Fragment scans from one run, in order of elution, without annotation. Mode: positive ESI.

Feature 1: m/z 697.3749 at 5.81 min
mz,Abundance
135.0572,468
149.1285,522
229.1585,457
235.1373,598
283.0781,555
288.9235,479
371.1637,10000
372.1664,3884
373.1569,1154
374.1558,500
389.1756,566
401.1519,457
412.1797,457
412.2112,490
537.2245,457
564.8806,511
591.3179,446
694.4335,479

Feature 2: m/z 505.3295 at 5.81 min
mz,Abundance
150.1240,5225
179.0802,7160
241.1003,5794
354.0841,6477
379.1588,9660
383.1681,5794
389.1750,5908
419.1754,6817
422.1398,7385
440.1489,10000
442.1906,9321
443.1637,5225
443.2783,5454
458.1629,5340
462.1351,5454
465.1688,9321
489.0995,5683
503.3654,5340

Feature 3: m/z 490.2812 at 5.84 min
mz,Abundance
365.1461,7236
366.1474,2749
381.1824,1293
383.1573,10000
384.1630,3076
385.1537,1179
401.1662,7021
402.1702,3730
403.1550,1702
406.1681,2568
419.1749,5811
420.1809,2455
424.1829,2766
425.1902,1915
437.1910,2634
442.1934,3667
444.1847,1227
460.1956,1555

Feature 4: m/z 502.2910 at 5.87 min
mz,Abundance
131.0908,3359
189.0304,3516
201.0709,3672
217.1036,3359
225.0564,4297
239.1795,3359
359.2020,10000
365.1483,4219
379.1601,4141
399.7909,3906
415.1815,8516
419.1794,4922
422.1526,3594
439.0492,3516
440.1578,6719
477.6509,4219
490.2758,3672
499.3143,3594

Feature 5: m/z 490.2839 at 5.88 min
mz,Abundance
365.1441,9171
366.1421,1932
383.1543,10000
384.1581,3304
385.1561,1610
401.1698,8003
402.1764,3136
403.1674,1746
406.1711,3101
407.1705,1593
419.1779,6966
420.1790,2170
424.1780,7067
425.1848,2220
442.1918,6438
460.1999,2508
471.3285,4001
488.3640,1712

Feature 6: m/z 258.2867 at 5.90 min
mz,Abundance
69.9501,2136
76.0265,1752
97.9891,1922
119.0829,1879
129.0912,1879
133.0529,1837
152.1080,2265
156.0353,1837
180.8636,1837
204.9922,1837
207.1740,5725
208.0951,2222
218.9429,1966
227.0999,1795
228.0185,2392
230.2475,1837
256.2715,2008
256.2989,10000

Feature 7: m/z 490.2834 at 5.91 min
mz,Abundance
365.1450,8003
381.1938,1475
383.1550,10000
384.1582,3103
387.1482,1410
401.1641,7681
402.1707,4272
406.1772,1475
419.1749,6748
420.1823,1823
421.1777,1757
424.1802,5532
437.1925,2407
442.1904,5791
460.2114,1497
468.1410,1475
471.3259,1974
482.2807,1996

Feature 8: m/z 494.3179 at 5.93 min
mz,Abundance
236.1208,1574
239.2355,2160
313.2716,10000
331.2815,3335
365.1437,3015
367.1469,1974
383.1595,2027
401.1670,3734
402.1715,2214
406.1722,1574
419.1736,4054
424.1799,2855
437.1874,1680
442.2003,2906
446.1848,1600
470.9937,1654
483.9159,1547
492.2575,2961

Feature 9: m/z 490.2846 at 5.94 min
mz,Abundance
239.2376,1785
313.2770,2610
331.2823,3364
365.1447,5767
383.1545,10000
384.1547,2837
385.1591,1259
389.2726,1259
396.2726,1510
401.1656,6890
402.1723,1761
403.1603,2563
406.1654,1578
407.1726,1625
419.1766,9497
424.1781,3271
437.1870,2151
442.1957,2472

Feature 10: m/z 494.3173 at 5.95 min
mz,Abundance
239.2369,6020
253.1490,1037
287.1469,1221
313.2731,10000
314.2765,2475
331.2809,6971
333.1331,1087
365.1469,2776
381.2015,1053
383.1566,1656
394.3337,1104
401.1665,2023
402.1776,1120
419.1691,1773
425.1795,1053
444.1863,1254
491.2707,1204
492.2553,3345

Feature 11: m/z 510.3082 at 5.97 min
mz,Abundance
133.0045,3935
171.0555,4409
219.0191,6693
223.1317,4409
269.1681,5352
313.2705,8190
314.2739,4172
331.2127,4329
332.2936,4172
371.1628,4880
373.1669,6534
448.2520,4409
450.2781,10000
469.2373,4015
479.7921,3935
507.1519,4015
507.3040,7716
508.3094,4486

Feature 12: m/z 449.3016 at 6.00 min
mz,Abundance
156.0325,1594
206.9567,1536
315.2083,1739
337.1623,2493
344.1088,1624
365.1465,10000
366.1423,1913
374.0342,1826
383.1624,5245
384.1843,1624
392.1534,1797
401.1661,2897
402.1714,2406
419.1751,7103
420.1762,2116
430.2052,1566
431.0627,1739
442.1932,2522

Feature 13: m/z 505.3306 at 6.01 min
mz,Abundance
139.0663,6620
140.9240,6215
199.1002,6485
228.1413,6080
232.0805,7570
285.0097,6895
295.1906,6760
361.0600,6485
365.1435,9190
366.1369,6760
371.1655,9869
401.1727,10000
418.1306,6760
422.1441,7435
439.1486,7030
441.3069,7975
449.2640,6485
485.3305,6350

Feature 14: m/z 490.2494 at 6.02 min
mz,Abundance
365.1462,4346
366.1458,3253
383.1570,5094
401.1668,10000
402.1663,3947
406.1692,3281
419.1754,4802
420.1788,3468
424.1840,8187
442.1913,7762

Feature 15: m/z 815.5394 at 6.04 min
mz,Abundance
141.0515,8462
145.0067,8652
223.1673,7114
226.9525,7883
303.6748,8462
319.2024,7311
349.2067,10000
367.1465,9040
395.1440,9040
528.3318,7114
609.0471,8462
688.3685,7501
700.3868,7692
748.0787,7692
759.3050,8080
770.0461,8462
773.5178,7883
803.6864,7501

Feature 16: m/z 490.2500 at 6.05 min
mz,Abundance
365.1436,10000
383.1558,9270
401.1653,7023
419.1772,6211
424.1800,8657
442.1906,7641

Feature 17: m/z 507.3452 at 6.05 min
mz,Abundance
99.0080,2478
127.0368,3939
155.0693,3762
157.0808,2346
171.0631,3363
200.1031,4910
216.0988,2169
227.1266,2257
230.1128,2833
232.0916,3142
368.1618,2478
368.9755,2124
391.6830,2301
402.7317,2434
410.0969,2522
415.1820,2124
479.1432,2833
505.3140,10000

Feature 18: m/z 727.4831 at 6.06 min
mz,Abundance
185.0758,10000
215.0295,7966
232.0564,6612
257.1318,6440
336.8901,7121
371.1958,7121
440.2377,8983
462.2078,6612
492.2510,6780
498.4869,8134
507.1298,7289
511.1259,7966
578.6313,6780
636.3218,7966
641.0792,8646
683.2102,7289
695.4203,6948
715.3063,8474

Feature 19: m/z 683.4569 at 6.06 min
mz,Abundance
139.0335,6267
143.0129,6567
213.1312,6414
226.9437,5820
341.0998,6414
376.1927,7907
405.1233,6120
443.8147,7460
481.1227,7161
488.2460,7907
490.2462,7161
490.2795,7760
569.1213,6120
618.8149,7014
630.3524,6567
635.3383,6867
636.1453,10000
681.3816,5967

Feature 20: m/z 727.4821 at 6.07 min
mz,Abundance
133.0618,7963
243.9511,9818
287.1603,7777
313.1590,7591
331.1692,7963
350.2524,7777
435.1085,10000
454.1444,7591
474.7405,8521
487.7533,7777
525.1897,8331
578.2480,7591
583.0814,8703
659.7590,9446
663.1931,8149
689.8730,7405
711.3251,7963
723.4941,8521

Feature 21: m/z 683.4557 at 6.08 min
mz,Abundance
173.0443,5889
220.9345,5615
224.9097,6571
243.1034,6710
245.0682,5750
340.1557,5750
355.1555,6845
371.1656,5615
455.3708,6024
472.1254,6436
472.7266,6984
487.2392,6163
490.2323,10000
569.1800,5889
590.8335,6163
614.8459,5889
636.1356,6163
650.3168,5889

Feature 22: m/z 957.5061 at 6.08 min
mz,Abundance
490.2326,10000
491.2349,2488
492.2302,2910
493.2332,1097

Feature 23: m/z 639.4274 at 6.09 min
mz,Abundance
132.8576,6296
137.9866,5924
178.0350,5308
199.0552,5432
207.1685,5800
245.1429,10000
298.1416,6296
371.1651,8272
464.2160,6048
511.2110,5556
559.3554,5680
570.1182,9256
574.3356,5556
581.6312,5924
603.6279,5924
607.2969,5432
637.3486,6664
637.3979,5924

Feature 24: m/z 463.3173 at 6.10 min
mz,Abundance
127.0403,1001
156.0735,1307
177.0576,806
184.1079,793
188.0785,793
213.0293,1558
230.0564,2336
337.1639,960
367.0401,751
385.1923,1029
391.2088,862
401.1650,1099
424.1747,834
436.2241,10000
440.1487,1877
445.8796,946
460.2160,973
461.2855,3379

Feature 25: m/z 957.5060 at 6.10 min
mz,Abundance
490.2326,10000
491.2350,2795
492.2288,3420
493.2321,822

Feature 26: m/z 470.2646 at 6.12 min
mz,Abundance
151.0935,519
153.0092,856
163.0598,563
166.0861,512
176.0705,724
177.0556,3423
185.0386,1163
186.0655,556
194.0811,944
213.0302,5054
215.0287,2085
230.0576,3767
232.0551,1572
401.2530,505
436.2248,10000
437.2291,4207
438.2219,4880
439.2288,1383

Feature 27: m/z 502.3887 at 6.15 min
mz,Abundance
127.1494,3501
133.1008,4429
149.0943,3787
155.0251,3713
180.0880,4285
193.1312,3928
207.0912,3572
221.1416,3787
247.2034,6143
278.1047,3643
286.9681,3501
359.2086,6431
420.1838,4358
440.1622,4143
451.1983,4785
456.2116,7212
485.3464,10000
486.3489,7358

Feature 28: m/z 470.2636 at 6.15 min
mz,Abundance
148.0755,1151
167.0270,940
176.0694,898
177.0549,1890
185.0350,961
187.0313,866
194.0784,1584
213.0308,2439
215.0289,1467
216.0282,1193
230.0559,3401
232.0560,1215
382.2711,1088
436.2237,10000
437.2256,3665
438.2245,4119
439.2242,1562
468.2533,982

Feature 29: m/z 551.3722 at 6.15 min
mz,Abundance
107.9655,8906
146.0702,7031
169.1971,6092
178.1147,7031
271.1566,9375
288.9163,6252
337.3173,7501
362.1577,7971
371.1495,6252
414.8817,7811
439.2108,6252
482.2360,7501
488.2192,6407
493.2180,6252
506.1953,7656
534.1843,10000
549.2221,7346
549.3368,7971

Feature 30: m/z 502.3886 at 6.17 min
mz,Abundance
121.0661,3026
133.0824,3224
155.0673,5064
163.0779,3488
202.0394,3092
293.2423,3816
360.2181,3092
379.1575,5460
379.2136,4144
397.1748,5788
399.1185,3092
415.1835,10000
423.1473,3092
433.1918,4801
451.2031,6248
482.2241,3356
485.3470,9601
498.5010,3420

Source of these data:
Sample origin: Cyanobacteria
Mass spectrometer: maXis
Preparation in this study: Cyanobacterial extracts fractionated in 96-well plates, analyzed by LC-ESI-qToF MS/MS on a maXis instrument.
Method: LC-ESI-qToF MS/MS, maXis
Data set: Cyanobacteria
